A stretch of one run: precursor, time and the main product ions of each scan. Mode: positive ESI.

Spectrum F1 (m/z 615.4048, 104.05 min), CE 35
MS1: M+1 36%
{"msms": [[523.3596, 100], [597.4935, 93], [286.2861, 28], [377.2464, 16], [285.1852, 14], [221.2421, 13], [557.4337, 11], [389.2752, 10], [329.2501, 9], [303.2756, 8], [253.0950, 8], [237.2267, 7], [207.1884, 7], [287.2111, 7], [359.1763, 7], [233.1483, 7], [259.2460, 7], [246.9970, 6], [181.0029, 6], [579.4727, 6], [439.2675, 5], [273.1291, 5], [357.2388, 5], [541.3770, 5], [337.1578, 5], [298.2621, 5], [407.2275, 5], [223.0214, 5], [311.2314, 5], [441.2632, 5], [463.4273, 5], [289.2600, 5], [255.1118, 5], [189.1351, 5], [203.2081, 4], [375.1723, 4]]}

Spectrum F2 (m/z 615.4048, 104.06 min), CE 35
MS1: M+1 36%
{"msms": [[524.3655, 100], [598.4158, 66], [523.2980, 29], [286.1811, 23], [287.1750, 15], [221.1796, 14], [580.3977, 13], [390.4075, 10], [378.2306, 7], [222.1927, 6], [558.3901, 6], [442.3167, 6], [285.2636, 6], [506.3976, 6], [440.2766, 5], [364.3961, 5], [408.3146, 5], [377.1587, 5], [225.0394, 5], [311.3457, 4], [510.4229, 4], [313.1757, 4], [248.2532, 4], [207.0490, 4], [203.2199, 4], [223.0476, 4], [542.3241, 4], [232.1316, 4], [239.2264, 3], [237.2165, 3], [312.3783, 3], [416.3345, 3], [407.4730, 3], [247.2032, 3], [323.0433, 3], [224.2326, 3]]}

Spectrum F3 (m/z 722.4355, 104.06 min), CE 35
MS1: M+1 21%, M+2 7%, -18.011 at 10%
{"msms": [[406.9874, 100], [277.0742, 95], [450.9324, 73], [233.0738, 67], [234.9628, 30], [406.3421, 27], [450.3097, 26], [320.9987, 25], [221.1304, 23], [558.0584, 21], [248.8943, 18], [265.0852, 15], [513.9774, 15], [309.0170, 12], [266.2013, 11], [293.0719, 11], [495.0629, 10], [365.0357, 10], [587.4203, 9], [661.1528, 8], [279.0350, 8], [231.1790, 8], [662.6849, 7], [704.6681, 7], [633.6011, 7], [703.4670, 6], [408.7505, 6], [317.0346, 4], [364.3987, 4], [309.9669, 4], [229.1271, 4], [647.6190, 4], [663.4033, 4], [448.9037, 3], [352.9614, 3], [273.0964, 3]]}

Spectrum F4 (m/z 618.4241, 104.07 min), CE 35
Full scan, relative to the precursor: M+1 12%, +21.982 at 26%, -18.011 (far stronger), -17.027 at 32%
{"msms": [[600.5273, 100], [582.4073, 34], [287.2654, 31], [286.1288, 20], [526.3715, 18], [560.3690, 12], [525.3995, 11], [271.9801, 9], [558.4651, 8], [599.8113, 8], [380.2377, 8], [539.4168, 7], [565.4488, 7], [326.1935, 6], [221.1590, 6], [468.1862, 6], [392.3876, 6], [262.9525, 6], [223.2680, 5], [373.4465, 5], [391.1102, 5], [524.5050, 5], [209.2540, 5], [270.8787, 5], [562.4615, 5], [304.1948, 5], [379.2457, 4], [378.3380, 4], [222.2054, 4], [427.2808, 4], [249.2588, 4], [504.3273, 4], [210.1315, 4], [507.0059, 4], [559.5375, 4], [234.2685, 4]]}

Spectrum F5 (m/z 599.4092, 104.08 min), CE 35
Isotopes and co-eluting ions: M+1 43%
{"msms": [[509.4666, 100], [583.4759, 94], [508.3945, 38], [565.4421, 14], [221.1118, 12], [222.0978, 11], [379.3294, 5], [507.3855, 5], [235.1916, 5], [282.1576, 5], [365.3599, 5], [392.3862, 5], [314.2344, 5], [209.1817, 5], [353.3259, 5], [366.3754, 4], [494.6528, 4], [391.2613, 4], [491.4153, 4], [361.3911, 4], [286.2578, 4], [527.2468, 4], [274.2242, 4], [521.3978, 4], [248.1803, 4], [417.4653, 4], [441.1120, 4], [194.8756, 4], [543.5861, 4], [223.2095, 4], [236.0694, 4], [285.1129, 4], [420.4954, 3], [360.4007, 3], [335.2058, 3], [495.4647, 3]]}

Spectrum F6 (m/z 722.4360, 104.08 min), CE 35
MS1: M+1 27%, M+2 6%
{"msms": [[406.9252, 100], [277.0675, 71], [450.9048, 48], [233.0460, 35], [235.0070, 28], [221.0848, 21], [320.9567, 20], [406.1886, 16], [248.9016, 15], [514.1188, 14], [293.0303, 14], [362.9321, 13], [364.7913, 12], [266.1859, 12], [450.1968, 11], [309.0928, 11], [264.9598, 10], [661.3522, 10], [494.8445, 9], [703.4952, 8], [587.3428, 7], [279.0577, 7], [558.2584, 7], [229.0457, 6], [408.8203, 5], [704.4045, 5], [662.5799, 5], [533.4477, 4], [361.1286, 4]]}

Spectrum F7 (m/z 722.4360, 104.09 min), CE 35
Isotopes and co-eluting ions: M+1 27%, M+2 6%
{"msms": [[406.9706, 100], [277.0123, 81], [450.9366, 56], [233.1129, 40], [234.9908, 26], [407.9391, 25], [452.0059, 20], [221.0334, 18], [278.0689, 18], [293.0882, 18], [320.9547, 18], [513.9495, 17], [558.1833, 14], [248.9312, 14], [265.1038, 13], [309.0262, 13], [450.2483, 13], [362.8131, 13], [406.2031, 11], [234.0352, 10], [365.0421, 10], [266.0337, 10], [559.2012, 7], [364.0797, 7], [310.0376, 6], [222.1167, 6], [663.4556, 6], [705.4604, 5], [278.9951, 5], [704.7610, 5], [494.4339, 4], [228.9140, 4], [408.9583, 4], [322.9093, 4], [588.5203, 4], [470.0190, 4]]}

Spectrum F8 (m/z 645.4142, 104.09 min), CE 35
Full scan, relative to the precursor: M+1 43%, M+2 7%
{"msms": [[627.3825, 100], [586.5262, 89], [609.4586, 88], [461.5338, 76], [626.4575, 58], [587.4899, 48], [557.3513, 42], [427.8379, 40], [379.2663, 35], [302.6935, 33], [543.4933, 28], [583.4825, 28], [359.2869, 23], [490.3224, 23], [601.4683, 23], [569.2215, 22], [443.2535, 22], [245.1214, 22], [561.5195, 22], [439.4337, 17], [598.5170, 15], [544.5027, 13], [196.0059, 13], [571.3618, 13], [585.8358, 12], [225.9058, 11], [437.2866, 9]]}

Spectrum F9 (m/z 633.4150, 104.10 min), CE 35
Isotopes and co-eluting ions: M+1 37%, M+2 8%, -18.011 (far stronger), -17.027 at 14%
{"msms": [[615.4762, 100], [435.4600, 41], [533.5260, 30], [587.5313, 27], [573.3080, 27], [597.3727, 22], [574.6053, 18], [575.3698, 15], [287.0590, 15], [407.4263, 13], [535.3473, 11], [523.1143, 11], [235.0928, 10], [559.5768, 10], [555.4979, 10], [475.2673, 10], [331.1046, 10], [305.2111, 10], [417.4822, 10], [616.4957, 10], [390.4724, 9], [437.2342, 9], [545.4639, 9], [196.7864, 9], [221.2074, 9], [353.2026, 9], [363.3996, 8], [451.0878, 8], [286.0400, 8], [519.5099, 7], [402.8572, 7], [571.6127, 7], [487.3178, 6], [408.6609, 6], [365.3087, 6], [415.4008, 6]]}

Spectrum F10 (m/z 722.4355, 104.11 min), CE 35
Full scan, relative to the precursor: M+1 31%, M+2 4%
{"msms": [[406.9650, 100], [277.0663, 87], [450.8160, 56], [232.9683, 46], [407.9372, 31], [292.9060, 29], [235.1367, 20], [514.0672, 20], [248.9155, 20], [278.0261, 19], [406.2609, 18], [320.8769, 17], [234.2342, 16], [221.0706, 16], [451.9750, 15], [363.0476, 14], [266.1127, 13], [264.8595, 12], [365.1501, 12], [364.2634, 9], [222.0245, 9], [309.1357, 8], [494.9340, 8], [310.0751, 8], [321.9101, 7], [705.4430, 7], [323.2211, 7], [663.5649, 7], [559.0319, 6], [558.0746, 6], [279.0697, 5], [649.3830, 5], [704.5735, 5], [317.2213, 5], [216.9971, 5], [229.0284, 5]]}

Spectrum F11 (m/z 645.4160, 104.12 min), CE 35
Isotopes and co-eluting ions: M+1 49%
{"msms": [[627.6221, 100], [587.6202, 36], [499.3538, 17], [557.4117, 14], [599.4870, 14], [569.4040, 13], [601.4644, 12], [309.1334, 12], [585.8897, 11], [391.1722, 11], [609.6345, 10], [218.2603, 9], [479.4997, 8], [617.5405, 8], [445.5254, 7], [583.6534, 7], [625.4840, 7], [545.5180, 6], [507.6852, 5], [543.5156, 5], [488.2626, 5], [503.3223, 5], [209.1948, 5], [253.1499, 4], [573.3987, 4], [381.1230, 4], [383.4482, 3], [549.1229, 3]]}

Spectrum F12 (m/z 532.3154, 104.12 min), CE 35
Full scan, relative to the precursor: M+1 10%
{"msms": [[206.9834, 100], [251.0941, 38], [162.9297, 29], [295.0620, 27], [424.9308, 27], [263.2175, 15], [514.3817, 13], [351.1072, 12], [474.4410, 11], [515.3190, 10], [383.0075, 9], [221.2078, 9], [473.5408, 8], [513.4005, 8], [443.6638, 8], [471.3160, 7], [424.2535, 6], [488.4630, 6], [191.1713, 6], [503.2491, 4], [396.2151, 4], [472.4589, 4], [440.4415, 4], [335.2619, 4], [489.2524, 3], [235.1589, 3], [469.4692, 3], [262.2751, 3]]}

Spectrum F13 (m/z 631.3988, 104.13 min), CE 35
{"msms": [[615.3177, 100], [575.5397, 21], [471.3387, 14], [577.3350, 13], [545.3509, 12], [277.0396, 12], [207.2373, 9], [543.4227, 9], [548.9806, 8], [197.2367, 6], [389.1827, 6], [589.6964, 6], [451.3749, 6], [521.4470, 5], [574.2411, 5], [250.1102, 4], [553.6193, 4], [547.2237, 4], [195.0559, 4], [557.4323, 3]]}

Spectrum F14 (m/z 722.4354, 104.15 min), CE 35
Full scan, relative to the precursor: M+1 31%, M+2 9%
{"msms": [[406.9847, 100], [277.0564, 94], [292.9905, 68], [232.9594, 54], [450.9230, 48], [362.9244, 44], [234.7936, 44], [407.9943, 30], [514.0616, 23], [406.3802, 23], [221.0466, 21], [309.0093, 19], [310.1617, 18], [248.9738, 17], [278.0825, 16], [320.9333, 16], [266.0871, 14], [451.9137, 14], [264.8808, 14], [322.8629, 12], [663.4884, 12], [705.4700, 12], [558.0123, 11], [494.7588, 11], [279.1470, 11], [364.9449, 10], [294.1401, 10], [364.2014, 9], [673.6035, 9], [515.2155, 9], [691.4240, 8], [365.8118, 8], [470.2059, 7], [253.1432, 7], [248.3099, 6], [665.5726, 6]]}

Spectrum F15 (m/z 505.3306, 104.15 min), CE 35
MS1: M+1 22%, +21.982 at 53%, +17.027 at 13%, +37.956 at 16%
{"msms": [[487.4263, 100], [445.3652, 44], [447.4074, 38], [417.2862, 26], [459.2420, 20], [301.1396, 16], [355.3263, 14], [469.3846, 11], [403.4036, 11], [451.3230, 10], [391.2882, 9], [431.0293, 9], [333.3574, 8], [337.3693, 7], [373.2547, 7], [175.1789, 6], [251.1507, 6], [473.4488, 6], [319.2442, 6], [351.3088, 6], [269.1864, 6], [459.9174, 6], [271.1929, 5], [263.1030, 5], [323.1792, 5], [461.3835, 5], [293.0292, 5], [361.1598, 5], [354.3329, 5], [345.3865, 5], [313.2326, 4], [283.1033, 4], [299.1146, 4], [225.2222, 4], [335.4001, 4], [291.2770, 4]]}

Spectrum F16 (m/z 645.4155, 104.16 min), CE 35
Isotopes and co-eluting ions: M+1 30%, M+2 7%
{"msms": [[627.4884, 100], [557.5315, 32], [587.3948, 32], [585.7679, 25], [583.4871, 21], [367.3659, 16], [545.4005, 16], [513.3456, 13], [445.3631, 12], [461.3668, 12], [571.5368, 11], [499.3884, 11], [526.4604, 9], [625.4659, 8], [547.6188, 7], [415.3068, 7], [609.5546, 7], [482.0655, 7], [403.1163, 7], [475.0337, 6], [611.5693, 6], [323.3396, 6], [233.2322, 6], [584.8244, 6], [599.7120, 5], [542.4994, 5], [598.9916, 5], [601.4962, 5], [555.6327, 5], [589.5601, 5], [485.5498, 5], [389.0401, 5], [613.1929, 5], [286.1438, 4], [617.4597, 4], [460.5388, 4]]}

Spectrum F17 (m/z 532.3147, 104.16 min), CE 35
{"msms": [[207.0686, 100], [424.8180, 57], [250.9973, 47], [514.5187, 39], [162.9936, 37], [473.3536, 27], [295.2607, 17], [263.0948, 16], [513.6752, 15], [515.5748, 14], [474.2739, 13], [191.0959, 12], [383.0850, 7], [395.3357, 7], [351.0770, 7], [430.8751, 7], [429.2803, 6], [487.4418, 6], [444.6686, 6], [457.3799, 6], [221.1660, 5], [261.0184, 5], [458.3635, 5], [265.0860, 5], [388.1870, 5], [375.3865, 5], [396.4312, 5], [209.2213, 5], [327.3339, 4], [219.1393, 4], [333.3820, 4], [318.2798, 4], [417.4174, 4], [443.4319, 3], [310.3395, 3], [376.2324, 3]]}

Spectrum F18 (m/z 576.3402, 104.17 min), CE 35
{"msms": [[518.4169, 100], [517.3959, 84], [557.5289, 76], [251.0555, 66], [558.5244, 41], [206.9249, 36], [219.1270, 30], [262.9342, 25], [488.4610, 23], [458.5228, 21], [530.8477, 20], [278.6944, 18], [469.6735, 16], [468.6941, 15], [515.3477, 14], [393.1711, 14], [305.1360, 14], [350.9134, 13], [513.2187, 11], [312.0680, 11], [433.3798, 11], [489.2873, 10], [470.3601, 9], [514.3011, 9], [487.5871, 9], [464.1048, 8], [190.9756, 8], [485.3328, 7], [477.8317, 7], [295.1001, 7], [434.7034, 6], [178.0920, 6], [562.3195, 6], [320.3705, 6], [407.1556, 6], [237.1034, 6]]}

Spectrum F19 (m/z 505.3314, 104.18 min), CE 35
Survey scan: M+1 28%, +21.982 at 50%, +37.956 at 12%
{"msms": [[487.3324, 100], [269.1039, 46], [445.3593, 42], [447.5089, 38], [417.2297, 30], [271.2769, 16], [446.6900, 15], [333.3284, 14], [443.4124, 14], [347.4108, 12], [431.2521, 11], [405.3586, 11], [217.1417, 11], [371.1457, 10], [488.3919, 10], [251.1039, 9], [459.3722, 9], [319.2785, 9], [373.0724, 9], [387.1888, 9], [391.2847, 9], [349.3623, 8], [461.1981, 8], [295.1439, 8], [345.2659, 7], [281.2107, 7], [148.9989, 7], [172.9792, 7], [477.3214, 6], [375.3683, 6], [363.1043, 6], [299.1017, 6], [377.1609, 5], [469.0625, 5], [365.3187, 5], [355.2258, 5]]}

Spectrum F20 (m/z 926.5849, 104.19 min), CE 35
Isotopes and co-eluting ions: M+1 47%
{"msms": [[868.6043, 100], [908.7433, 98], [867.2139, 62], [674.5414, 61], [378.6625, 58], [882.8702, 52], [794.5387, 52], [907.1114, 49], [352.2159, 39], [729.5607, 39], [691.9092, 34], [671.3411, 32], [489.4172, 23], [727.1900, 23], [734.4571, 23], [523.4754, 21], [682.3597, 21]]}

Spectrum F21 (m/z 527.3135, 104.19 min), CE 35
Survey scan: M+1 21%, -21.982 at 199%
{"msms": [[393.2213, 100]]}

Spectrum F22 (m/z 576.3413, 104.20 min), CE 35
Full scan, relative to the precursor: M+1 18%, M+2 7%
{"msms": [[251.0808, 100], [263.0001, 79], [557.4600, 79], [517.3053, 79], [206.9855, 56], [558.5971, 54], [518.3741, 53], [278.9828, 29], [219.1630, 25], [431.4390, 23], [531.6044, 23], [515.7073, 22], [446.3854, 19], [532.3333, 18], [513.4543, 16], [468.9966, 15], [162.9685, 15], [191.1131, 14], [543.7134, 14], [501.4967, 14], [476.7369, 13], [548.0607, 12], [559.4416, 11], [487.6761, 11], [544.7668, 10], [487.0395, 9], [448.4385, 9], [239.1422, 8], [514.4247, 8], [473.9213, 8], [197.2366, 8], [460.4863, 8], [540.6148, 8], [395.1363, 8], [461.5077, 7], [419.8198, 7]]}

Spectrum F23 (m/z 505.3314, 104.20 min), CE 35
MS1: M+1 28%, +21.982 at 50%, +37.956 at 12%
{"msms": [[488.3488, 100], [270.3090, 29], [269.2066, 26], [406.0190, 23], [446.4558, 23], [372.1741, 19], [470.2949, 15], [447.4712, 14], [272.2938, 12], [268.2632, 10], [148.9761, 10], [418.3814, 9], [390.4594, 9], [254.2354, 8], [277.0980, 8], [489.2734, 8], [445.1599, 7], [218.2520, 7], [404.2785, 7], [240.1533, 6], [284.0635, 6], [318.1222, 6], [217.1825, 6], [478.5107, 6], [464.2391, 6], [291.0678, 5], [219.1395, 5], [326.3262, 5], [474.2910, 5], [471.3405, 5], [356.1642, 5], [386.0884, 4], [449.4743, 4], [371.1187, 4], [475.3839, 4], [190.2162, 4]]}

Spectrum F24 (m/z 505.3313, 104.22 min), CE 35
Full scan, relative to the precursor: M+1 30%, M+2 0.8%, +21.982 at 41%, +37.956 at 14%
{"msms": [[269.2499, 100], [487.2774, 88], [217.2026, 28], [271.1322, 27], [149.0688, 15], [469.3019, 14], [371.1480, 14], [405.4376, 14], [445.4932, 12], [389.3088, 9], [267.1631, 9], [253.2307, 8], [387.3363, 8], [353.2100, 7], [219.1884, 6], [393.3086, 6], [283.2328, 5], [447.4496, 5], [403.3539, 4], [189.1918, 4], [431.3486, 4], [281.1909, 4], [325.1738, 4], [417.4064, 3], [337.1671, 3], [323.3127, 3], [215.1766, 3], [297.1034, 3]]}

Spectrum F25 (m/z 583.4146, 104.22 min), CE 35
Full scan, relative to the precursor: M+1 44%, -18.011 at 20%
{"msms": [[565.3813, 100], [403.3114, 11], [547.3049, 9], [221.1821, 9], [375.3833, 7], [509.3234, 6], [275.2531, 6], [203.1548, 5], [207.2402, 4], [357.3978, 4], [283.2660, 4], [523.3290, 3], [209.1085, 3]]}

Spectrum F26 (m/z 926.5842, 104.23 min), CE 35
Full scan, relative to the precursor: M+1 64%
{"msms": [[908.7850, 100], [868.4080, 51], [585.5270, 44], [880.5952, 42], [638.8394, 40], [792.5669, 38], [867.6161, 27], [385.9757, 24], [653.3478, 19], [720.4119, 18], [709.5104, 17], [626.4100, 17], [838.5975, 16], [460.2508, 15], [909.6838, 14], [574.5681, 13], [869.2125, 12], [736.7698, 11], [669.7591, 10], [605.5862, 10], [608.5858, 8]]}

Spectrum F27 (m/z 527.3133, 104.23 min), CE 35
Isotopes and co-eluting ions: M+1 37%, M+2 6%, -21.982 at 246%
{"msms": [[393.2568, 100]]}

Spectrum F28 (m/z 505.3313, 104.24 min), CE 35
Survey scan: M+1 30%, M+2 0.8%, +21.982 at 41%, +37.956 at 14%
{"msms": [[488.2023, 100], [270.3133, 28], [446.4395, 19], [448.4796, 19], [372.1678, 18], [489.0733, 14], [362.1580, 11], [149.1212, 10], [361.3261, 10], [271.2049, 9], [449.4837, 8], [447.4995, 8], [388.3144, 7], [326.1583, 7], [390.4034, 7], [254.2713, 7], [152.1480, 7], [389.4228, 6], [258.1945, 6], [474.5027, 6], [320.1885, 6], [472.7307, 6], [479.2070, 5], [218.1908, 5], [478.2798, 5], [387.2238, 5], [292.3049, 5], [445.3145, 5], [314.3511, 4], [469.8999, 4], [301.2260, 4], [350.2332, 4], [354.2116, 4], [381.4438, 4], [293.1996, 4], [407.3373, 4]]}

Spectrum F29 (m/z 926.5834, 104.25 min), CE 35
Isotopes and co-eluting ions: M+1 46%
{"msms": [[824.8384, 100], [882.8002, 73], [909.0505, 64], [868.6502, 57], [907.8279, 45], [559.3810, 31], [622.5815, 30], [838.7945, 26], [827.0447, 23], [656.7198, 17], [762.3646, 11]]}

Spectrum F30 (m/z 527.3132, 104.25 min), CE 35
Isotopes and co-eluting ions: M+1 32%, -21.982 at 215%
{"msms": [[393.2291, 100]]}

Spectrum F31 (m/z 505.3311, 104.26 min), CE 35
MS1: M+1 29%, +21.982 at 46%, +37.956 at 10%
{"msms": [[488.2606, 100], [270.2157, 64], [269.2209, 59], [217.1597, 20], [271.0936, 18], [272.2053, 17], [406.2934, 16], [470.5121, 16], [371.1347, 16], [218.0731, 16], [354.2154, 14], [388.3651, 12], [149.0034, 11], [372.1116, 10], [448.2951, 9], [366.3949, 8], [254.2224, 8], [464.8553, 7], [326.2133, 7], [268.2606, 7], [390.3428, 6], [255.3120, 6], [292.0631, 5], [404.4449, 5], [149.8869, 4], [364.3198, 4], [176.0403, 4], [282.2782, 4], [188.9176, 4], [318.3170, 4], [444.4624, 3], [431.1921, 3], [418.2747, 3]]}

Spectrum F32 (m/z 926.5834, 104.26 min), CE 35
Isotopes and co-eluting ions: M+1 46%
{"msms": [[869.7167, 100], [867.3549, 97], [909.3479, 69], [865.8043, 59], [825.8692, 44], [586.6588, 41], [685.7481, 35], [389.4658, 29], [812.0010, 28], [908.5817, 28], [823.8651, 25], [699.5945, 24], [769.7834, 23], [488.3602, 23], [801.9273, 22], [643.5826, 22], [864.7502, 21], [625.6212, 21], [727.8786, 20], [851.6802, 20], [751.4593, 20], [891.9575, 19], [868.0138, 18], [757.8107, 17], [475.2256, 17], [459.2441, 17], [476.7838, 17], [746.6146, 17], [909.9523, 17], [655.4549, 16], [723.5064, 14], [425.1954, 14], [813.6314, 14], [543.4635, 14], [884.0311, 13], [627.5712, 13]]}

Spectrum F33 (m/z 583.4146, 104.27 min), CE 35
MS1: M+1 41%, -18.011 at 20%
{"msms": [[565.4418, 100], [403.3046, 13], [547.3436, 11], [375.2698, 9], [221.1294, 9], [509.2935, 7], [357.3399, 6], [275.1246, 3], [207.1509, 3]]}

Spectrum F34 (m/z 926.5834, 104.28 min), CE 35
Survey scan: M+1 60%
{"msms": [[909.6848, 100], [586.4761, 63], [867.3066, 57], [827.9328, 34], [865.7820, 26], [869.5850, 26], [489.6608, 19], [737.5021, 17], [883.5516, 16], [497.4446, 15], [809.7994, 15], [568.5067, 15], [711.7510, 13], [627.4503, 12], [853.6440, 11], [509.5694, 11], [884.2000, 11], [763.5700, 11], [792.7933, 11], [854.3189, 11], [666.6795, 10], [839.9156, 10], [517.3220, 9], [881.5078, 9], [793.4127, 9], [885.7222, 9], [783.7514, 9], [823.7419, 9], [855.3499, 8], [681.5436, 8], [571.8108, 8], [777.4448, 8], [701.5029, 8], [825.3210, 7], [600.4298, 7], [585.3391, 7]]}

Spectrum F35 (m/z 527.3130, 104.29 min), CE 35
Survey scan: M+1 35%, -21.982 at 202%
{"msms": [[394.2313, 100], [393.2720, 54]]}

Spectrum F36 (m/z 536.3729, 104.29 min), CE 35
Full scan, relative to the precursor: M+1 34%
{"msms": [[518.6935, 100], [476.4137, 46], [281.1760, 42], [477.7433, 41], [517.5557, 33], [422.5107, 28], [503.0833, 25], [330.1671, 22], [479.6660, 19], [505.2670, 19], [534.3719, 16], [298.7399, 15], [462.5457, 15], [490.1871, 15], [492.5451, 13], [258.9680, 13], [365.2936, 13], [486.5312, 12], [500.3066, 12], [478.4310, 12], [418.7755, 12], [282.1447, 11], [420.4592, 11], [377.3051, 11], [310.8450, 11], [474.5059, 11], [314.0589, 9], [495.2470, 9], [447.0873, 9], [405.4529, 8], [458.2964, 8], [298.1086, 8], [375.2742, 7], [438.3143, 7], [383.4355, 7], [488.3902, 7]]}

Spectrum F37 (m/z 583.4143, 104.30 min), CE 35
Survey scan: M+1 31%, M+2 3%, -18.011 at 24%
{"msms": [[565.4620, 100], [564.8399, 14], [547.3093, 11], [403.3959, 11], [221.0772, 10], [375.2655, 9], [357.1626, 7], [509.3928, 6], [523.5097, 5], [275.2508, 5], [297.2512, 4], [277.1631, 3], [247.2235, 3], [209.0849, 3], [365.0897, 3], [203.2477, 3], [207.2097, 3], [385.4343, 3]]}

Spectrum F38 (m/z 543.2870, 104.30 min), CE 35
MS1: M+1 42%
{"msms": [[409.1226, 100]]}

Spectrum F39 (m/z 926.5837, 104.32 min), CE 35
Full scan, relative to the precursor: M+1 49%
{"msms": [[909.6486, 100], [869.7994, 84], [867.2769, 72], [813.9693, 61], [868.0186, 39], [817.6555, 31], [639.4858, 30], [730.3483, 30], [586.6381, 27], [557.6837, 27], [430.4006, 27], [336.2904, 26], [793.4248, 25], [829.7387, 25], [853.7775, 24], [747.6767, 23], [779.8616, 22], [771.7512, 21], [797.5533, 21], [893.7034, 20], [545.0574, 18], [685.7361, 17], [377.0912, 16], [667.3730, 16], [515.5005, 16], [449.1638, 15], [755.8154, 14], [473.3486, 14], [785.7080, 14], [784.3936, 13], [475.4525, 13], [841.7668, 13], [868.8467, 13], [827.9123, 12], [897.3224, 12], [683.8737, 12]]}

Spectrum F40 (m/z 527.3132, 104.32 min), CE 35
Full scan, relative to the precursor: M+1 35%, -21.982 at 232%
{"msms": [[394.2144, 100], [393.2337, 48]]}

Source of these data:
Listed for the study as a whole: Petroselinum crispum, blank sample
Mass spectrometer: LTQ-FT (Thermo Fisher Scientific)
Sample: cultivar: Paramount; treatment: greenhouse grown; tissue: shoot
Study: LC-MS analysis of parsley
